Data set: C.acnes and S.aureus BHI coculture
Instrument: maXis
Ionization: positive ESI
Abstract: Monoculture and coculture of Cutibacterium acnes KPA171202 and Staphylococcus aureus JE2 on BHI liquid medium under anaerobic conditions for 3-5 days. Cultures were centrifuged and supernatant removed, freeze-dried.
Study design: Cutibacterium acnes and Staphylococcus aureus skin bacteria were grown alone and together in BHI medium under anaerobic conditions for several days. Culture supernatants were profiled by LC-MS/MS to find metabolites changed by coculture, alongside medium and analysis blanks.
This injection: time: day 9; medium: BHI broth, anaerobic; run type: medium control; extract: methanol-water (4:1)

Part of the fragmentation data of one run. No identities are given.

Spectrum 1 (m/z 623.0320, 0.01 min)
 Product m/z      rel_int
    623.0320          100
    540.0063          100
    477.9895           38
    558.0170           33
    455.9879           23
    393.9710           23
    475.9934           22
    413.9767           16
    415.9724           13
    331.9544           12
    541.0095           12
    351.9599            7
    289.9431            7
    457.9850            7

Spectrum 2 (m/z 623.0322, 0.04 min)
 Product m/z      rel_int
    623.0308          100
    540.0059           97
    477.9892           38
    558.0168           32
    393.9700           22
    475.9937           22
    455.9870           18
    413.9762           15
    415.9725           13
    541.0081           12
    331.9538           11
    351.9602            7
    289.9438            6
    457.9831            6

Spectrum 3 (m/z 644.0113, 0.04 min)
 Product m/z      rel_int
    644.0097          100
    602.0288           14
    264.0916            6
    542.8964            6
    289.0194            5
    267.0926            5

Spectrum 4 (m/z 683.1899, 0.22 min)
 Product m/z      rel_int
    622.0337          100
    310.1016           13
    147.0743           10
    623.0324            8
    282.1083            7
    276.1222            7
    567.2037            7
    439.1407            6
    477.9905            6
    328.1131            5
    585.2109            5
    411.1600            5
    458.3998            5
    421.1309            5

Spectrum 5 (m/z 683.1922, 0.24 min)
 Product m/z      rel_int
    622.0271          100
    310.1023           11
    439.1419           10
    623.0244            9
    282.1088            8
    258.1073            8
    644.0136            7
    624.0351            6
    194.9642            5
    241.1005            5
    585.2188            4
    266.1102            4
    568.2189            4
    399.8722            4

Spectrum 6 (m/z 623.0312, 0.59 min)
 Product m/z      rel_int
    540.0049          100
    623.0301           98
    477.9890           41
    558.0155           34
    475.9929           24
    393.9708           23
    455.9870           20
    413.9772           16
    415.9721           15
    541.0082           12
    331.9536           11
    351.9597            9
    289.9438            8
    457.9818            6

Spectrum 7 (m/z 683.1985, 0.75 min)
 Product m/z      rel_int
    622.0285          100
    623.0353           23
    147.0741           22
    310.1038           20
    258.1065           13
    282.1062           11
    540.0106           10
    241.0816            7
    421.1317            7
    439.1329            7
    352.1147            7
    550.1839            6
    379.8568            5
    624.0433            5

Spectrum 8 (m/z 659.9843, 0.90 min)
 Product m/z      rel_int
    191.0759          100
    219.0830           39
    226.9508           27
    327.0500           20
    242.9266           18
    207.0500           15
    359.1612           15
    387.1719           11
    427.1494            9
    192.0812            7
    220.0883            7
    158.9658            7
    235.0576            6
    362.9223            6

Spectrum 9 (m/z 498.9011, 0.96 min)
 Product m/z      rel_int
    158.9639          100
    226.9518           91
    191.0766           48
    219.0830           17
    192.0788            5
    327.0486            4
    207.0502            4
    200.0410            3

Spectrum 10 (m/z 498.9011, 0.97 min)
 Product m/z      rel_int
    158.9635          100
    226.9508           92
    191.0758           41
    219.0822           13
    227.9537            5
    192.0790            4
    292.1259            3

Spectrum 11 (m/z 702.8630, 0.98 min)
 Product m/z      rel_int
    226.9510          100
    158.9634           18
    362.9254           13
    191.0764           10
    430.9131            6
    327.0523            6
    219.0819            5
    294.9392            4
    227.9554            4

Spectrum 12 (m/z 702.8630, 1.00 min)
 Product m/z      rel_int
    226.9507          100
    158.9635           20
    362.9245           13
    219.0823           10
    191.0760            8
    430.9128            5
    294.9381            5
    327.0505            5
    242.9251            3
    227.9547            3
